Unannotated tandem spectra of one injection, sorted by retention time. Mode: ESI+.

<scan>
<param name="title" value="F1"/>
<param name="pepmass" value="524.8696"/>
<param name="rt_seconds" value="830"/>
<mz>283.160 327.166 507.359 508.373 509.269</mz>
<intensity>7 27 100 33 27</intensity>
</scan>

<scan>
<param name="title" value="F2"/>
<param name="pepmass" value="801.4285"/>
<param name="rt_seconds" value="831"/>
<mz>233.085 395.200 396.182 401.127 409.186 412.285 413.272 425.211 429.169 430.174 637.279 773.295 780.387 780.960 784.350 785.364</mz>
<intensity>4 85 18 9 4 21 5 5 100 19 8 5 8 4 15 4</intensity>
</scan>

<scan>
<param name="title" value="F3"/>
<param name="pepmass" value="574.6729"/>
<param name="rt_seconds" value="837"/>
<mz>259.260 276.265 277.334 280.272 281.268 376.303 377.377 394.369 510.552 538.465 539.490 540.578 556.501 557.467 558.461</mz>
<intensity>14 15 8 25 7 10 6 11 8 52 31 4 100 46 5</intensity>
</scan>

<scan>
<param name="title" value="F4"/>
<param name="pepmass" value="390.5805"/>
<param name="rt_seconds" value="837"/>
<mz>149.033 177.230 189.149 191.142 198.940 200.099 200.962 212.067 215.184 250.978 372.300 373.272</mz>
<intensity>4 5 4 4 15 6 5 5 6 6 100 27</intensity>
</scan>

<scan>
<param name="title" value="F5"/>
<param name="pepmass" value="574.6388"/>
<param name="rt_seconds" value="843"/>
<mz>259.211 260.280 276.258 277.250 280.323 281.265 322.313 323.295 376.322 394.262 526.553 538.498 539.458 556.484 557.468 558.481</mz>
<intensity>13 5 14 8 26 5 7 4 13 9 5 60 26 100 43 9</intensity>
</scan>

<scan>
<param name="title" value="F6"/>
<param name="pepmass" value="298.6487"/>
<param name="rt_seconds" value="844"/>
<mz>132.176 132.955 137.147 144.052 157.114 167.209 173.146 175.084 183.928 185.084 203.178 222.960 229.741 237.021 239.050 241.181 250.957 253.086 254.031 254.226 255.241 261.059 270.239 279.044 280.143 282.929</mz>
<intensity>13 5 28 7 12 13 9 34 16 30 13 59 32 12 72 13 46 24 15 50 25 6 11 54 100 27</intensity>
</scan>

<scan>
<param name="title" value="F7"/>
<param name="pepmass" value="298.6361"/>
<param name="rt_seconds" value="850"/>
<mz>109.137 133.085 147.167 161.052 184.841 189.209 198.147 198.928 219.021 237.115 240.209 241.116 243.241 251.019 255.272 256.053 261.115 264.241 268.742 270.272 278.084 279.188 280.241 281.154</mz>
<intensity>40 43 34 49 16 22 18 28 14 30 47 19 21 65 17 39 22 15 36 17 20 54 38 100</intensity>
</scan>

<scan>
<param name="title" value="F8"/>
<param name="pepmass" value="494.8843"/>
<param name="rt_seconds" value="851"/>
<mz>161.096 177.085 205.054 212.147 242.269 258.959 268.298 270.317 271.246 283.127 296.352 333.236 353.262 364.242 393.399 405.192 419.056 421.258 425.678 437.248 439.160 441.225 443.488 449.374 450.322 453.215 461.401 462.240 463.279 475.395 476.404 477.324 478.101 478.412 479.314 484.241</mz>
<intensity>5 5 5 5 5 6 8 100 12 74 10 7 5 4 6 5 4 4 4 8 7 5 8 15 4 8 13 4 4 7 19 81 13 21 55 7</intensity>
</scan>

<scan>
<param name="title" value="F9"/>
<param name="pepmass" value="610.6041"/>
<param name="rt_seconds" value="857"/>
<mz>268.964 284.979 355.018 356.024 357.023</mz>
<intensity>12 10 100 27 11</intensity>
</scan>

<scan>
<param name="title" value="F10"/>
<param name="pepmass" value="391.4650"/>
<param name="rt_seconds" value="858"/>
<mz>149.017 150.028 167.051 191.185 212.171 215.138 251.078 260.234 268.173 278.968 372.250 373.284 374.280</mz>
<intensity>45 5 15 7 6 9 10 4 7 14 100 43 11</intensity>
</scan>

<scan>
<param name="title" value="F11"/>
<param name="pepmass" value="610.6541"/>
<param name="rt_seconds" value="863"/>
<mz>268.924 284.967 355.034 356.029 357.026</mz>
<intensity>10 10 100 28 14</intensity>
</scan>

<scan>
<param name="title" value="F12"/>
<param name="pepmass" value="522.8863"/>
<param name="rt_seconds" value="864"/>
<mz>268.262 270.286 271.291 296.255 298.363 299.373 504.186 505.306 507.277</mz>
<intensity>4 72 9 6 100 25 5 14 10</intensity>
</scan>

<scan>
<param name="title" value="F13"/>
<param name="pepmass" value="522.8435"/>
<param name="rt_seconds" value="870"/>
<mz>254.107 268.263 269.185 270.316 271.299 272.276 283.121 298.368 299.370 365.304 463.300 465.326 486.292 488.426 504.288 505.330 506.236 507.295</mz>
<intensity>4 5 9 78 10 6 7 100 15 6 4 8 6 5 20 28 7 13</intensity>
</scan>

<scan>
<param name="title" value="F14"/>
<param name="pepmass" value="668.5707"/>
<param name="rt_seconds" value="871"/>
<mz>283.255 284.297 309.385 311.282 312.311 429.052 496.384 502.770 571.403 586.387 593.383 594.313 621.558 649.217 651.477</mz>
<intensity>100 12 10 95 22 6 5 5 4 5 18 10 6 6 4</intensity>
</scan>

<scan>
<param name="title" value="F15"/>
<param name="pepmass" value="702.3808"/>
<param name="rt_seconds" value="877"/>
<mz>223.008 268.958 284.971 298.041 298.993 355.021 356.038 371.043 372.014 429.051 430.023 445.054 446.006 666.864</mz>
<intensity>10 7 8 5 4 41 10 28 8 100 39 45 13 5</intensity>
</scan>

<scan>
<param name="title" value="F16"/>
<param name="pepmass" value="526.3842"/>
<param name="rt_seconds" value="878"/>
<mz>271.225 327.133 328.175 421.213 461.342 469.400 493.360 494.321 507.239 508.337 509.337 509.894 510.309</mz>
<intensity>7 100 10 8 4 9 6 5 5 13 88 4 23</intensity>
</scan>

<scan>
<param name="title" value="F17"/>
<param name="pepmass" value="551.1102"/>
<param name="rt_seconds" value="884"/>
<mz>283.211 298.329 299.365 341.282 534.680 535.352</mz>
<intensity>6 100 19 5 4 97</intensity>
</scan>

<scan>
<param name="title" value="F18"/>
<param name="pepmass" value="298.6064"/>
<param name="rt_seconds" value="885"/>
<mz>100.050 111.053 137.991 139.116 162.897 175.052 177.053 184.115 186.053 194.241 198.240 219.272 231.084 240.053 241.303 250.988 252.833 253.184 254.059 255.272 256.095 265.241 268.088 279.178 280.162 282.052</mz>
<intensity>42 20 17 17 19 16 24 39 28 25 16 36 98 24 28 91 23 20 22 17 100 27 22 41 62 35</intensity>
</scan>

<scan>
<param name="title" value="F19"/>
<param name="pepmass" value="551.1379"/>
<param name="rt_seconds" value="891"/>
<mz>296.281 298.360 299.365 447.359 518.441 533.344 534.802 535.409</mz>
<intensity>4 100 20 4 5 5 5 90</intensity>
</scan>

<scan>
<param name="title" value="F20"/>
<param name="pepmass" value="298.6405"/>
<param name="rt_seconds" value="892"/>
<mz>129.052 133.021 135.084 155.085 169.991 172.897 175.022 182.145 195.187 239.115 241.115 242.105 248.147 251.148 252.956 263.271 269.241 270.250 270.777 279.200 281.083</mz>
<intensity>15 26 25 40 98 68 19 11 32 96 38 28 17 46 38 9 18 78 19 82 100</intensity>
</scan>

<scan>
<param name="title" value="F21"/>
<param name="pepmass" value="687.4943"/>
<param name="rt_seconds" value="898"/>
<mz>233.026 309.305 338.991 375.363 429.998 430.169 431.036 459.225 503.258 513.286 515.328 551.211 571.221 590.542 600.249 625.478 651.318 652.703 658.345 667.382 668.307 668.584 669.399 670.343 670.823 671.448 677.905</mz>
<intensity>42 38 28 26 49 33 36 32 32 27 41 34 47 30 35 44 27 33 57 27 55 26 100 38 34 34 30</intensity>
</scan>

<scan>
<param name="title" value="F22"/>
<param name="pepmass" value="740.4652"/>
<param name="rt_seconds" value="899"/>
<mz>233.132 291.140 348.866 407.204 415.245 415.716 456.324 465.213 482.355 482.796 541.265 556.277 557.242 614.390 621.309 627.147 635.398 636.351 666.491 673.428 674.382 695.680 697.829 718.396 722.378 732.431 737.436 738.510</mz>
<intensity>46 49 33 33 37 43 69 43 92 43 72 41 42 33 70 33 36 44 54 55 40 45 51 48 48 34 49 100</intensity>
</scan>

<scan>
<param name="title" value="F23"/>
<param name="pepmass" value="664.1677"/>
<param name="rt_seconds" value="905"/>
<mz>255.228 269.279 283.292 284.287 495.213 496.257 551.298 552.299 553.362 607.338 608.307 609.310</mz>
<intensity>6 5 31 12 22 12 69 39 7 100 29 5</intensity>
</scan>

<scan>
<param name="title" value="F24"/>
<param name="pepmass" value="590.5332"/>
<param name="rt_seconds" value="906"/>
<mz>255.298 283.263 323.290 324.313 571.350 572.256 573.281 573.890 574.346 575.026</mz>
<intensity>7 6 100 21 8 7 94 8 16 9</intensity>
</scan>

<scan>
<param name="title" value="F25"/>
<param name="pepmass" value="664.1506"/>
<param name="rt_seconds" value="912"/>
<mz>283.318 495.256 496.277 551.286 552.293 553.443 607.327 608.307 609.366</mz>
<intensity>17 20 13 80 32 6 100 35 5</intensity>
</scan>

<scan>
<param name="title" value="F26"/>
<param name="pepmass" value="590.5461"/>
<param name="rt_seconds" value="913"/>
<mz>255.234 256.187 283.205 323.298 324.278 381.345 447.168 497.223 571.344 572.175 572.562 573.318 574.317 575.047</mz>
<intensity>23 6 14 94 33 5 4 4 6 10 16 100 32 18</intensity>
</scan>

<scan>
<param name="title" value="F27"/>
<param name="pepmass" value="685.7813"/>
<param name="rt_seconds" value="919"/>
<mz>233.055 282.240 291.055 299.211 327.151 343.164 350.678 359.244 367.209 367.991 386.974 429.038 430.013 453.147 463.898 484.834 495.522 501.022 505.836 535.178 536.451 560.303 569.244 573.459 611.256 630.344 640.306 665.282 666.116 666.642 667.363 668.229 671.554 671.973 679.303 683.725</mz>
<intensity>62 47 52 34 62 37 50 50 51 50 40 88 62 38 55 62 60 40 71 45 45 38 48 65 48 100 41 41 40 57 75 51 79 43 52 43</intensity>
</scan>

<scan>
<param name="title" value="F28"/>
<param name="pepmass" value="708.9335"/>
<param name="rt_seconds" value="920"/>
<mz>607.407 608.334 663.420 664.328 665.404</mz>
<intensity>32 17 100 30 4</intensity>
</scan>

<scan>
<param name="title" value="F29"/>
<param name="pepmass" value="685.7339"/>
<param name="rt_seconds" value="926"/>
<mz>221.053 242.990 250.209 256.022 284.928 295.116 361.021 375.178 389.178 393.272 405.178 428.339 428.811 429.132 429.940 459.490 478.302 493.709 515.287 537.522 564.366 575.178 581.116 581.959 595.866 604.273 613.460 616.522 621.273 640.678 649.367 655.430 667.396 667.873 668.439 669.243</mz>
<intensity>26 33 18 23 30 39 28 50 14 18 31 24 11 100 43 27 11 18 65 45 89 37 91 16 92 29 16 43 25 63 14 27 13 20 82 79</intensity>
</scan>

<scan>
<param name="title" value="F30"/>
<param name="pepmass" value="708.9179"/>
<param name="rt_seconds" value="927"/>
<mz>607.346 608.324 609.299 663.392 664.331</mz>
<intensity>29 18 4 100 35</intensity>
</scan>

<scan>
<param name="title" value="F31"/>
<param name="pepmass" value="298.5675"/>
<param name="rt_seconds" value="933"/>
<mz>105.084 176.991 184.092 194.989 212.173 219.122 239.094 251.178 252.803 253.062 253.741 256.178 262.053 262.803 263.173 268.159 279.131 280.187 281.235 281.897 296.241</mz>
<intensity>22 100 55 6 22 24 56 89 32 17 22 25 36 10 43 14 40 63 5 17 12</intensity>
</scan>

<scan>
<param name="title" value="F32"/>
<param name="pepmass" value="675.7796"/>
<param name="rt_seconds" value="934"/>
<mz>233.105 234.147 261.212 271.866 281.220 283.195 291.170 311.341 361.258 367.248 381.731 407.460 419.188 463.159 475.311 483.239 491.246 513.238 532.456 541.301 560.318 563.245 621.483 635.129 655.480 656.370 657.195 659.358 661.956 662.963 666.511 667.330 667.971</mz>
<intensity>73 48 39 40 53 42 53 36 38 49 38 32 61 34 44 34 44 36 43 100 35 88 39 33 43 89 93 70 57 40 65 49 38</intensity>
</scan>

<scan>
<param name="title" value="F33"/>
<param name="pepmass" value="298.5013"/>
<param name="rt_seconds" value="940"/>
<mz>105.083 111.115 133.096 139.147 150.959 163.212 167.116 169.146 170.084 178.178 184.223 190.865 211.053 219.116 230.959 233.147 237.147 251.052 252.896 253.191 254.162 268.216 279.158 280.289 280.927 281.218 296.115</mz>
<intensity>9 16 58 45 24 9 33 11 17 15 80 52 26 29 40 14 11 13 11 38 48 52 60 89 11 100 64</intensity>
</scan>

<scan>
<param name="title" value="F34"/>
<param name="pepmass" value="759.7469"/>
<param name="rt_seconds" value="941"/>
<mz>233.119 291.215 299.357 407.125 423.515 425.150 446.119 483.229 498.295 500.567 540.377 541.234 558.299 577.295 592.305 599.347 600.861 614.272 619.290 627.269 656.448 657.274 672.323 675.459 694.464 696.999 730.500 737.607 747.054</mz>
<intensity>100 59 48 32 30 38 29 56 60 29 30 56 37 30 29 32 32 30 31 52 28 33 33 39 31 29 38 38 39</intensity>
</scan>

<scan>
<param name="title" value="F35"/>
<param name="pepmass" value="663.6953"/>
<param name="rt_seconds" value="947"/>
<mz>495.252 496.270 551.303 552.292 607.311 608.314</mz>
<intensity>23 17 78 36 100 28</intensity>
</scan>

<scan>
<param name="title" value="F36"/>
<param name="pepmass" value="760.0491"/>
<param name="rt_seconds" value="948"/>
<mz>233.015 291.130 309.201 331.054 350.275 361.183 425.150 426.100 444.764 465.231 483.264 504.017 512.232 519.213 545.254 547.337 597.346 599.374 621.385 635.691 652.991 672.261 674.471 677.445 724.428 726.339 730.462 732.385 747.059</mz>
<intensity>100 36 39 37 37 31 42 41 38 38 42 35 39 36 34 32 54 39 40 57 40 51 70 43 31 31 44 74 47</intensity>
</scan>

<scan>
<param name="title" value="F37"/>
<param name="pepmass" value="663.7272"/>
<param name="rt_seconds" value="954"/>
<mz>495.259 496.237 497.269 551.301 552.304 553.237 607.313 608.284</mz>
<intensity>24 13 6 78 42 7 100 26</intensity>
</scan>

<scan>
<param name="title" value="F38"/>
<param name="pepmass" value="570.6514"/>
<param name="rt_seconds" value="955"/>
<mz>177.078 281.233 283.143 371.185 372.148 465.293 521.455 522.369 552.157 552.505 553.337 554.329 555.334</mz>
<intensity>6 5 7 100 21 5 7 6 5 10 94 28 7</intensity>
</scan>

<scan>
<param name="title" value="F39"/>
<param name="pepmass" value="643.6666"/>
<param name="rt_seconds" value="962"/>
<mz>233.176 281.211 291.231 309.235 310.242 349.110 359.690 383.269 415.189 416.072 422.508 425.224 440.293 443.187 449.416 459.274 465.263 476.168 519.339 541.382 589.838 591.561 599.268 607.403 615.193 616.369 617.224 625.241 625.439 626.391 627.246 631.022 631.640 632.208 633.991 641.522</mz>
<intensity>23 13 14 100 18 13 11 20 24 12 16 25 15 12 11 27 12 13 11 12 11 10 16 11 14 13 9 23 34 11 27 26 18 13 13 20</intensity>
</scan>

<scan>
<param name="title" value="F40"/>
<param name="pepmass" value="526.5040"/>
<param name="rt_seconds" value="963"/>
<mz>221.080 271.144 283.176 298.263 315.233 327.148 328.220 491.299 508.375 509.291 510.285</mz>
<intensity>4 4 5 4 6 72 7 8 5 100 17</intensity>
</scan>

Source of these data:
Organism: Fungi
Mass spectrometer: amaZon X
Preparation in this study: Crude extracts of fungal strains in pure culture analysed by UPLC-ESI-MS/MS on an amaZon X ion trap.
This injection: setting: root endosphere isolate; material: crude extract of pure fungal culture; method: UPLC-ESI-MS/MS, amaZon X
Dataset: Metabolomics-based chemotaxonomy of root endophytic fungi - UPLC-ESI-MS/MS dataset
